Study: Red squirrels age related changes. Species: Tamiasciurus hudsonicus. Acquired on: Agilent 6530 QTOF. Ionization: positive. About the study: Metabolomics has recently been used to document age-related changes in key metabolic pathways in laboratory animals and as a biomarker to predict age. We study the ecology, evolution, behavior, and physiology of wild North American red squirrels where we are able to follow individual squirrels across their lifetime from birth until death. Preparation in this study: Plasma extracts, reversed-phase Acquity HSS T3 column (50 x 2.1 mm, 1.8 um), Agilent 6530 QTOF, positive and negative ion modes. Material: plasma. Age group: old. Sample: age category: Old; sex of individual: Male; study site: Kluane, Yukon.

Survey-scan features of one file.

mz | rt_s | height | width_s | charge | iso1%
162.995 | 66 | 4.7e3 | 4 | - | -
295.065 | 67 | 1.1e4 | 4 | - | -
427.107 | 67 | 9.5e3 | 7 | 1 | 23
143.030 | 67 | 8.2e3 | 15 | - | -
203.175 | 68 | 3.5e3 | 6 | - | -
124.052 | 68 | 2.6e3 | 3 | - | -
208.061 | 68 | 5.6e3 | 5 | - | -
143.064 | 68 | 3.7e3 | 6 | - | -
86.058 | 69 | 3.9e3 | 13 | - | -
76.038 | 72 | 5.4e3 | 4 | - | -
174.144 | 72 | 4.2e3 | 8 | - | -
158.150 | 72 | 3.2e3 | 8 | - | -
142.943 | 72 | 3.2e3 | 6 | - | -
197.006 | 72 | 2.7e3 | 10 | - | -
188.034 | 73 | 7.3e3 | 5 | - | -
141.063 | 73 | 4.5e3 | 12 | - | -
152.031 | 73 | 1.3e4 | 5 | - | -
84.043 | 73 | 4.9e3 | 6 | - | -
157.038 | 73 | 2.9e3 | 7 | - | -
408.146 | 74 | 3.3e3 | 10 | - | -
132.069 | 74 | 1.2e4 | 8 | - | -
147.074 | 74 | 9.3e3 | 11 | - | -
90.054 | 75 | 4.7e3 | 4 | - | -
169.056 | 75 | 3.5e3 | 7 | - | -
290.132 | 75 | 2.8e3 | 6 | - | -
383.153 | 76 | 7.3e3 | 5 | 1 | 26
233.112 | 76 | 5.0e3 | 6 | - | -
145.044 | 76 | 2.8e3 | 28 | - | -
114.055 | 76 | 7.8e3 | 4 | - | -
192.069 | 76 | 4.1e3 | 8 | - | -
225.086 | 77 | 4.2e3 | 7 | - | -
167.074 | 77 | 3.9e3 | 15 | - | -
223.018 | 77 | 2.9e3 | 13 | - | -
146.080 | 78 | 3.7e3 | 15 | - | -
147.001 | 78 | 3.1e3 | 4 | - | -
88.038 | 78 | 3.0e3 | 7 | - | -
204.130 | 78 | 1.7e4 | 6 | 1 | 14
160.096 | 78 | 1.0e4 | 11 | - | -
125.020 | 78 | 8.7e3 | 5 | - | -
276.090 | 78 | 7.4e3 | 4 | - | -
